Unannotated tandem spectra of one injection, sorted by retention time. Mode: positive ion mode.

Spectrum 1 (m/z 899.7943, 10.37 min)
72.080 4
86.096 3
115.087 19
136.076 18
243.110 4
256.145 4
284.139 4
544.282 2
666.336 3
674.844 100
693.819 4

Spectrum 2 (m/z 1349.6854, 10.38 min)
1348.681 100
1349.180 4
1349.684 88
1350.185 3

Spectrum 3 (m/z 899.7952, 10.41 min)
72.080 5
86.097 4
115.087 19
136.076 15
256.144 3
660.846 3
674.844 100

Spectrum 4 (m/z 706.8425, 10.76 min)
70.065 8
120.081 12
136.076 16
242.189 4
698.830 14
705.327 13
706.841 100

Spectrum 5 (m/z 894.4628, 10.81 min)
86.097 4
115.087 20
130.066 15
159.093 29
214.155 4
256.146 4
655.340 21
686.354 100

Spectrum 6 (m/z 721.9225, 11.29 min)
130.065 13
132.082 6
159.092 100
171.150 8
199.145 14
231.113 35
248.140 56
272.177 14
286.156 5
300.171 26
361.223 6
399.238 5
486.252 5
547.305 6
599.337 4
691.392 20
721.920 46

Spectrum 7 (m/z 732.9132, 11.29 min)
72.081 46
159.092 100
199.145 89
248.140 40

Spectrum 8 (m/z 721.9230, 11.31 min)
86.097 12
159.092 100
231.115 35
248.140 53
272.177 15
300.171 25
399.239 5
691.895 22

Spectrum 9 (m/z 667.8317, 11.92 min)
70.065 11
84.045 5
120.081 23
659.315 16
667.830 100

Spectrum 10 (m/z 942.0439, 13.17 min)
86.097 4
159.092 26
248.140 44
256.130 67
300.172 16
369.213 68
440.250 67
539.320 31
638.386 15
911.516 16
942.043 100

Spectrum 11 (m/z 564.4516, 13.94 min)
97.102 4
133.065 3
223.100 5
237.117 4
283.194 11
295.225 26
311.190 16
329.200 12
428.333 100
467.303 3

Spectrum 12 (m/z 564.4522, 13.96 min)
71.086 2
85.102 3
223.101 4
237.116 5
265.184 5
283.195 13
295.225 36
301.208 6
311.189 20
329.201 11
347.212 7
428.334 100
453.288 3

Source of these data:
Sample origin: Burkholderia cenocepacia
Acquired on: impact II
Study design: Three clinical Burkholderia cenocepacia strains were grown in synthetic cystic fibrosis sputum medium (SCFM2) and LB, with or without trimethoprim, and harvested at 24 and 48 h. The study compares secondary metabolite production across medium, antibiotic and strain.
This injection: dose: 30 uM; medium: SCFM2; time: 24 h; strain: K56-2; extract: ethyl acetate liquid-liquid
Project: Burkholderia trimethoprim SCFM2vsLB
Keywords: Burkholderia cenocepacia, artificial CF sputum media, trimethoprim
